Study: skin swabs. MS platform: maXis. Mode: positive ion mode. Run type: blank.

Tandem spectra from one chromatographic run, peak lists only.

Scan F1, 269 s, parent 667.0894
**+++ [40-100%]** 622.025
**++ [10-40%]** 539.999,310.013,521.014,248.924,383.039,400.877,202.075,603.962,363.067

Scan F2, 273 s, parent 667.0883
**+++ [40-100%]** 622.029
**++ [10-40%]** 623.033,520.978,276.864,472.845,344.848,558.025,563.918
**+ [0-10%]** 225.035,331.952

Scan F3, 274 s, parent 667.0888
**+++ [40-100%]** 622.030,621.951
**++ [10-40%]** 346.990,323.970,455.981,622.119,283.137,269.993,624.853,254.973

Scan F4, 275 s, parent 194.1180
**+++ [40-100%]** 194.117
**++ [10-40%]** 118.003
**+ [0-10%]** 135.045,178.117,134.970,135.134

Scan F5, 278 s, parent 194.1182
**+++ [40-100%]** 194.115
**++ [10-40%]** 135.047,133.089,170.984

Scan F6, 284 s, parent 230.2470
**+++ [40-100%]** 172.208,152.989,156.980,111.082

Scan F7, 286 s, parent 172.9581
**+++ [40-100%]** 131.927,156.100,113.061,149.936,155.103,150.014,130.084
**++ [10-40%]** 149.993

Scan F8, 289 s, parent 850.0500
**+++ [40-100%]** 807.996
**++ [10-40%]** 850.050,809.000
**+ [0-10%]** 675.992,676.987,583.981,225.934,208.923,765.981,809.471

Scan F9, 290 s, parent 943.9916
**+++ [40-100%]** 943.990
**++ [10-40%]** 531.316
**+ [0-10%]** 727.826,554.585,644.017,860.039,158.902,398.946,469.224,941.132

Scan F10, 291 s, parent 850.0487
**+++ [40-100%]** 807.997
**++ [10-40%]** 850.055,675.977,809.020
**+ [0-10%]** 563.971,695.989,431.942,655.981,428.803,317.927

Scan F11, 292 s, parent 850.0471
**+++ [40-100%]** 808.003
**++ [10-40%]** 850.048,809.012
**+ [0-10%]** 288.003,394.829,83.020,807.705,328.966,524.956,297.932

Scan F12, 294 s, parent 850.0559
**+++ [40-100%]** 808.001,850.047
**++ [10-40%]** 809.000,675.986,563.960
**+ [0-10%]** 222.846,440.988,523.941,216.956,358.952

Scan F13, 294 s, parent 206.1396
**+++ [40-100%]** 170.118
**++ [10-40%]** 149.419

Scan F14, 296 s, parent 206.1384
**+++ [40-100%]** 206.141
**++ [10-40%]** 188.129,188.111,132.048
**+ [0-10%]** 170.115

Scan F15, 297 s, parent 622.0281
**+++ [40-100%]** 622.027
**++ [10-40%]** 540.002
**+ [0-10%]** 393.969,269.934,331.959,227.929,478.991,289.943,395.954,247.893

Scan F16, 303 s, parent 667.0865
**+++ [40-100%]** 622.025
**++ [10-40%]** 341.029,362.996,386.894,190.025,265.157,465.803,395.293,504.929,412.990

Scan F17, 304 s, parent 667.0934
**+++ [40-100%]** 622.028,302.052
**++ [10-40%]** 270.001,272.003,436.740,455.996,623.027,609.638,624.065,352.946

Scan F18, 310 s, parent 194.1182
**+++ [40-100%]** 158.020,136.047,176.977,135.965

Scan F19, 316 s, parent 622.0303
**+++ [40-100%]** 622.034
**++ [10-40%]** 289.941
**+ [0-10%]** 393.964,456.002,477.991,540.001,519.987,167.934,227.930,496.872

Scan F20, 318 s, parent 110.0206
**+++ [40-100%]** 89.507,110.020
**++ [10-40%]** 98.512,98.014
**+ [0-10%]** 106.334,89.023

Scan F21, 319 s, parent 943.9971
**+++ [40-100%]** 943.987
**++ [10-40%]** 860.489,826.241,754.639,797.896,686.515,854.561,930.073,159.994,886.327

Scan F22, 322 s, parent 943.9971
**+++ [40-100%]** 943.992
**+ [0-10%]** 698.241,141.994,523.621,474.717,770.828,288.812,508.935,120.081,758.840

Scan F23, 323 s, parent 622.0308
**+++ [40-100%]** 622.032
**++ [10-40%]** 393.975
**+ [0-10%]** 540.015,329.956,477.986,475.991,413.981,415.971,619.930,270.952

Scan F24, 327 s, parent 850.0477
**+++ [40-100%]** 808.006
**++ [10-40%]** 850.047,809.006,431.952
**+ [0-10%]** 807.738,411.943,246.907,361.075,543.961,561.975

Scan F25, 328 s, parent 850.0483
**+++ [40-100%]** 808.001,850.045
**++ [10-40%]** 655.970,676.003,451.958
**+ [0-10%]** 431.942,807.932,391.970,563.992,809.011

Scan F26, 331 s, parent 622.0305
**+++ [40-100%]** 622.029
**++ [10-40%]** 329.954
**+ [0-10%]** 269.933,539.993,413.970,478.012,352.946,244.929,353.962,476.994

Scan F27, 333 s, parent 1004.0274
**+++ [40-100%]** 943.984
**++ [10-40%]** 817.612,897.519,895.202,944.966,968.977,351.035,945.044,896.146,424.802

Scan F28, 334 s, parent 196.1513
**+++ [40-100%]** 196.150,173.140
**++ [10-40%]** 155.127,175.111,91.058
**+ [0-10%]** 127.090,151.154,154.968,129.001,162.006

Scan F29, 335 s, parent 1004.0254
**+++ [40-100%]** 943.997
**++ [10-40%]** 944.191,945.000,379.899,513.958,925.871,354.933,341.251,1002.216,786.852

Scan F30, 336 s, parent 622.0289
**+++ [40-100%]** 622.033
**+ [0-10%]** 540.011,329.958,349.960,274.932,393.973,395.958,309.749,267.948,505.937

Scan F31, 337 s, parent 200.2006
**+++ [40-100%]** 200.202
**+ [0-10%]** 176.958

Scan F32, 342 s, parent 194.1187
**+++ [40-100%]** 194.117
**++ [10-40%]** 82.944,151.935

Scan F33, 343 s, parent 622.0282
**+++ [40-100%]** 622.028
**++ [10-40%]** 393.967
**+ [0-10%]** 558.018,289.944,477.984,415.985,475.986,252.931,286.936,227.934

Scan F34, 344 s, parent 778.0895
**+++ [40-100%]** 693.984,778.084,695.008,736.037
**++ [10-40%]** 561.967,369.954,433.962,341.025,387.993,317.933

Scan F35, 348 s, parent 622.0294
**+++ [40-100%]** 622.029
**++ [10-40%]** 540.008
**+ [0-10%]** 415.973,393.970,229.923,436.001,347.925,414.968,227.937,372.938

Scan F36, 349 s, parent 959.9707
**+++ [40-100%]** 959.977
**++ [10-40%]** 102.071,158.986,255.210,957.978,691.951,677.570,741.815,469.102,335.996

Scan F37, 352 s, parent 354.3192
**+++ [40-100%]** 354.323,295.195
**++ [10-40%]** 331.301,231.162,295.333,305.871,240.005,313.209,216.028,258.962

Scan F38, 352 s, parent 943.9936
**+++ [40-100%]** 943.999
**++ [10-40%]** 226.101,247.002,320.150,706.978,651.916,456.456,942.488,444.757,672.887

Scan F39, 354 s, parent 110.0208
**+++ [40-100%]** 110.019,109.026
**++ [10-40%]** 110.068,110.129

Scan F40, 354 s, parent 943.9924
**+++ [40-100%]** 943.991
**++ [10-40%]** 267.986,324.741,608.392,719.938,365.832,862.721
**+ [0-10%]** 863.894,713.006,623.089

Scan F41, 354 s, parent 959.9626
**+++ [40-100%]** 732.067,784.646,207.069,575.999,878.756,858.877,514.253,892.422,673.898,670.985

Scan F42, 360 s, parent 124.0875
**+++ [40-100%]** 124.086
**++ [10-40%]** 124.037

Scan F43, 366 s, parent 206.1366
**+++ [40-100%]** 206.139
**++ [10-40%]** 165.114

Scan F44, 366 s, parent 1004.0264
**+++ [40-100%]** 943.986
**++ [10-40%]** 945.009,393.304,267.939,265.075,945.094,964.872,826.434,803.000,944.093

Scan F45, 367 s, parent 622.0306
**+++ [40-100%]** 622.029
**++ [10-40%]** 226.910,289.945,477.983,540.006
**+ [0-10%]** 226.972,331.956,583.428,393.964,233.151

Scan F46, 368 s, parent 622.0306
**+++ [40-100%]** 622.024
**++ [10-40%]** 540.011
**+ [0-10%]** 455.988,309.952,290.926,254.922,411.998,393.971,289.967,229.937

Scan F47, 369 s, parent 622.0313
**+++ [40-100%]** 622.029
**+ [0-10%]** 540.008,391.969,371.968,331.958,261.221,274.931,271.926,427.889,477.986

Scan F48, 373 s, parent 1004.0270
**+++ [40-100%]** 943.993
**++ [10-40%]** 944.991,935.386,569.005,525.240,620.856,818.884,690.894,358.942,544.596

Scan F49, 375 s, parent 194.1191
**+++ [40-100%]** 194.118
**++ [10-40%]** 172.979,154.972,180.092

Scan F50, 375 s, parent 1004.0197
**+++ [40-100%]** 944.007
**++ [10-40%]** 943.861,447.049,610.749,945.956,959.013,973.041,922.972,739.817,944.964

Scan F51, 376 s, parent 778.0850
**+++ [40-100%]** 778.094,694.003,694.985
**++ [10-40%]** 770.603,611.667,718.054,561.964,419.844,429.943,430.955

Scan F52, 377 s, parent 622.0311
**+++ [40-100%]** 622.031
**++ [10-40%]** 540.008,475.991
**+ [0-10%]** 477.989,227.928,310.944,558.018,267.938,371.979,518.015

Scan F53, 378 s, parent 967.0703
**+++ [40-100%]** 922.009
**++ [10-40%]** 789.991,923.012,544.847,677.983,395.962
**+ [0-10%]** 647.945,922.739,657.972,688.591

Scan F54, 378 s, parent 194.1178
**+++ [40-100%]** 194.117
**++ [10-40%]** 166.107

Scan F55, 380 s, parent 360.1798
**+++ [40-100%]** 301.141,302.145
**++ [10-40%]** 255.087,257.148,163.173,253.082,314.974,82.940,181.926,193.080

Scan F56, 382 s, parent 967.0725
**+++ [40-100%]** 922.007
**++ [10-40%]** 790.011,923.005,395.942,579.771,431.931,460.957,677.975,286.186,525.960

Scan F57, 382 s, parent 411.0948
**+++ [40-100%]** 411.093
**++ [10-40%]** 349.275
**+ [0-10%]** 370.210,201.132,175.146,211.086,275.130,226.121,405.978,368.869

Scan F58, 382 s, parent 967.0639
**+++ [40-100%]** 922.016
**++ [10-40%]** 923.019,790.002,924.039,590.673
**+ [0-10%]** 922.111,791.991,392.143,933.965,791.008

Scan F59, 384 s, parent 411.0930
**+++ [40-100%]** 411.098
**++ [10-40%]** 354.238,371.063,202.051,351.042,266.027,393.259,249.045,254.084,296.885

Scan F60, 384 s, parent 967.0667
**+++ [40-100%]** 922.015
**++ [10-40%]** 923.030,677.972
**+ [0-10%]** 451.023,364.729,319.941,832.275,391.181,823.028,421.776

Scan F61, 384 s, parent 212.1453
**+++ [40-100%]** 212.143
**++ [10-40%]** 143.083,180.883,177.176

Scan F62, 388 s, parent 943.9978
**+++ [40-100%]** 944.001
**++ [10-40%]** 560.549,242.073,554.044,719.407,816.730,346.994,358.961,642.909,586.617

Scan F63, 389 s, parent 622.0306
**+++ [40-100%]** 622.029
**++ [10-40%]** 540.004
**+ [0-10%]** 475.996,289.946,219.140,393.969,229.928,248.985,477.996,433.030

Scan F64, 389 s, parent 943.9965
**+++ [40-100%]** 943.998
**+ [0-10%]** 610.812,547.111,490.773,299.947,792.765,626.080,576.928,668.995,711.964

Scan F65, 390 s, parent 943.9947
**+++ [40-100%]** 943.990
**+ [0-10%]** 455.029,908.381,295.905,332.986,289.051,294.102,413.838,359.945,713.987

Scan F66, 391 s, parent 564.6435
**+++ [40-100%]** 564.644
**++ [10-40%]** 253.219,248.849,563.077
**+ [0-10%]** 366.992,385.181,419.784,561.607,469.684,526.957

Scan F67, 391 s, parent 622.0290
**+++ [40-100%]** 622.034
**++ [10-40%]** 475.987
**+ [0-10%]** 248.912,391.988,415.981,311.947,393.992,221.140,329.956,204.976

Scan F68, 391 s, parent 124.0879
**+++ [40-100%]** 124.087
**++ [10-40%]** 115.960
**+ [0-10%]** 113.960

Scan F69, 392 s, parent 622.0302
**+++ [40-100%]** 622.029
**++ [10-40%]** 540.001
**+ [0-10%]** 229.919,254.923,244.903,494.005,478.988,311.942,288.942,457.763

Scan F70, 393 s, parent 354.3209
**+++ [40-100%]** 354.317,331.298
**++ [10-40%]** 332.300,313.291
**+ [0-10%]** 213.174,313.176,333.312,313.342,248.806,254.293

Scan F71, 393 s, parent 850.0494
**+++ [40-100%]** 807.999,850.043
**++ [10-40%]** 808.999,675.980,451.958,161.038,241.202,431.938,543.962,429.960

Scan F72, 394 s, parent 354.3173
**+++ [40-100%]** 354.317,331.301
**++ [10-40%]** 313.290,90.974,131.090,113.081,115.060,312.804
**+ [0-10%]** 325.314,332.292

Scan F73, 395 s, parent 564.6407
**+++ [40-100%]** 564.645
**++ [10-40%]** 558.814,250.793,520.648,390.841,498.938
**+ [0-10%]** 497.949

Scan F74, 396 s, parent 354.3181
**+++ [40-100%]** 354.319,331.303
**++ [10-40%]** 115.061,313.292,99.065,314.899,234.200,280.765,293.173,113.077

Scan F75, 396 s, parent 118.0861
**+++ [40-100%]** 118.086
**++ [10-40%]** 87.510

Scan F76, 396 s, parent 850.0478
**+++ [40-100%]** 808.006
**++ [10-40%]** 675.981,850.050,809.002,563.956
**+ [0-10%]** 256.819,431.962,232.928,215.071,254.825

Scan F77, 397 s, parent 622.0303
**+++ [40-100%]** 622.033
**++ [10-40%]** 456.011,540.006
**+ [0-10%]** 311.951,331.956,204.974,477.993,265.143,382.713,581.002

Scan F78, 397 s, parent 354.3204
**+++ [40-100%]** 331.308,354.318
**++ [10-40%]** 313.295,295.282,77.008,95.014,99.061,227.218,228.200,123.118

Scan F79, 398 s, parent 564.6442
**+++ [40-100%]** 564.641
**++ [10-40%]** 374.137,282.294,458.963,519.844,306.924,107.967,388.171
**+ [0-10%]** 283.832,333.847

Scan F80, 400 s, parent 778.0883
**+++ [40-100%]** 693.994,694.990,694.041,601.879
**++ [10-40%]** 449.861,778.089,691.005,257.946,449.969,461.832

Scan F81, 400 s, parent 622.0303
**+++ [40-100%]** 622.026
**++ [10-40%]** 291.935,269.936,455.989
**+ [0-10%]** 228.918,222.960,477.993,274.924,245.906,248.919

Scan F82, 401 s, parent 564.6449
**+++ [40-100%]** 564.641
**++ [10-40%]** 234.107,165.922,449.985,170.973
**+ [0-10%]** 442.833,234.011,337.199,525.091,280.054

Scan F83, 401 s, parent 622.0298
**+++ [40-100%]** 622.030
**++ [10-40%]** 229.930,477.992
**+ [0-10%]** 540.015,393.990,456.992,331.947,539.034,455.987,353.964

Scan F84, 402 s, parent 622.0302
**+++ [40-100%]** 622.029
**++ [10-40%]** 331.954,477.990,540.015
**+ [0-10%]** 413.965,455.979,478.985,248.991,436.190,212.922

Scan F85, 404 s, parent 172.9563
**+++ [40-100%]** 131.930
**+ [0-10%]** 90.900

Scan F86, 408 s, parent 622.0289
**+++ [40-100%]** 622.033
**++ [10-40%]** 475.991
**+ [0-10%]** 289.939,225.931,393.976,540.040,542.123,395.895,620.427,427.213

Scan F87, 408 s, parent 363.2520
**+++ [40-100%]** 363.253
**++ [10-40%]** 322.271,253.011,172.042,305.240
**+ [0-10%]** 265.148,359.879,312.782

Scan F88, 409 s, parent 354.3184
**+++ [40-100%]** 331.304,354.316
**++ [10-40%]** 313.291,332.304,226.107,131.090,248.210,267.254,101.061
**+ [0-10%]** 101.040

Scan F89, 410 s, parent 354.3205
**+++ [40-100%]** 331.301
**++ [10-40%]** 354.321,101.042,147.081,173.138,332.295,293.043,135.082,115.082,226.106

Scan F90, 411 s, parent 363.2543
**+++ [40-100%]** 363.249
**++ [10-40%]** 216.159,228.131,273.020,210.862
**+ [0-10%]** 212.947,279.133,361.273,280.231

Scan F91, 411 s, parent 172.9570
**+++ [40-100%]** 131.928,130.937
**++ [10-40%]** 132.932,102.053,155.108

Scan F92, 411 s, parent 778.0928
**+++ [40-100%]** 693.993
**++ [10-40%]** 778.087,224.091,505.782,362.928,363.315,549.854,228.923,553.776,292.779

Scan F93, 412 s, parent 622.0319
**+++ [40-100%]** 622.027
**++ [10-40%]** 475.995
**+ [0-10%]** 540.012,331.960,267.935,512.823,228.915,248.919,415.981,416.958

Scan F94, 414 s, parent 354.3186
**+++ [40-100%]** 331.304,354.318
**++ [10-40%]** 313.297,296.286,228.131,332.302,208.122
**+ [0-10%]** 295.278,174.074,113.078

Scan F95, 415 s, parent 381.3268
**+++ [40-100%]** 381.325
**++ [10-40%]** 305.248,127.034,213.090,206.824,363.287,297.183,208.819
**+ [0-10%]** 270.218

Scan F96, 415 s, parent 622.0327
**+++ [40-100%]** 622.032
**++ [10-40%]** 269.941,476.010
**+ [0-10%]** 393.964,455.995,292.915,558.028,540.007,416.951,265.940

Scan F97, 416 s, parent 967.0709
**+++ [40-100%]** 922.010
**++ [10-40%]** 923.043,445.267,698.266,227.926,321.927,678.020
**+ [0-10%]** 371.241,533.847,925.025

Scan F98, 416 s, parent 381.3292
**+++ [40-100%]** 381.324
**++ [10-40%]** 379.114,148.075,347.290,361.274,129.047

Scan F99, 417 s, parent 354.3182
**+++ [40-100%]** 331.306,354.322
**++ [10-40%]** 270.058,103.057,147.120,313.297,352.125,281.182,319.027,332.336

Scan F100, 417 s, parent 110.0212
**+++ [40-100%]** 110.018,99.013
**++ [10-40%]** 96.009,97.008,99.984
**+ [0-10%]** 89.943

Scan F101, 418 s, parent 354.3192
**+++ [40-100%]** 331.300,354.320
**++ [10-40%]** 115.058,102.044,103.059,332.305,111.116,99.067,75.024,233.190

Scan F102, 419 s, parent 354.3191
**+++ [40-100%]** 354.319,331.301
**++ [10-40%]** 313.295,147.089,229.128,203.017,253.285,352.350,99.067,80.946

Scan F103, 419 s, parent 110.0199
**+++ [40-100%]** 110.019,87.006,99.011,90.984
**++ [10-40%]** 88.008

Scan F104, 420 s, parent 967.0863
**+++ [40-100%]** 922.009
**++ [10-40%]** 923.019,254.977,432.689,534.975,678.007,135.005,495.971,664.470
**+ [0-10%]** 536.011

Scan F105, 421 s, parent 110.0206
**+++ [40-100%]** 110.021,99.011
**++ [10-40%]** 87.007,82.997,90.989,90.008
**+ [0-10%]** 102.079

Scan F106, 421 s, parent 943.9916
**+++ [40-100%]** 719.931,814.567,318.001,307.229,807.000,811.735,416.981,737.431,294.831,576.876

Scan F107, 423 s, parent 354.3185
**+++ [40-100%]** 354.321,313.292
**++ [10-40%]** 331.301,332.308,333.297,113.077,314.312,331.337,117.074,83.088

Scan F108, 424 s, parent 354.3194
**+++ [40-100%]** 354.320,331.301
**++ [10-40%]** 313.290,115.089,144.101,333.290,129.067
**+ [0-10%]** 314.863,332.298,77.004

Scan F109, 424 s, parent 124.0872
**+++ [40-100%]** 124.087,123.092
**++ [10-40%]** 124.035,123.967

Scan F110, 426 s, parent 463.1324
**+++ [40-100%]** 225.041,223.060,265.025,299.059
**++ [10-40%]** 281.046,208.029,207.029,355.070,301.051,298.088

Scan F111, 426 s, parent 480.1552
**+++ [40-100%]** 371.097,207.030,266.999,223.065,299.080,281.040,373.107,265.021
**++ [10-40%]** 298.078,372.096

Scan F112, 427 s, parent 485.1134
**+++ [40-100%]** 485.114
**+ [0-10%]** 378.751,421.700,167.058,308.876,301.140,221.925,466.724,283.833,402.068

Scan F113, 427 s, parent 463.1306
**+++ [40-100%]** 223.063,297.082,299.062,207.034
**++ [10-40%]** 301.069,264.058,355.078,397.184,192.977,268.980

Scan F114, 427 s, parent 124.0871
**+++ [40-100%]** 124.088
**++ [10-40%]** 123.095,124.048

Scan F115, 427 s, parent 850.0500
**+++ [40-100%]** 807.998,850.043,808.998
**++ [10-40%]** 573.401,175.963,451.959,675.986,319.931,254.822,440.014

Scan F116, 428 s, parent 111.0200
**+++ [40-100%]** 99.014,111.022,100.014,90.009,87.009

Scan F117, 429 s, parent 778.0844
**+++ [40-100%]** 693.992
**++ [10-40%]** 225.929,736.035,778.082,486.053,561.974,318.022,737.020,228.124,429.952

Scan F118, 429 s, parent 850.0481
**+++ [40-100%]** 807.999,850.045
**++ [10-40%]** 809.010,675.980,808.066,655.826,534.797,809.995,451.956,514.618
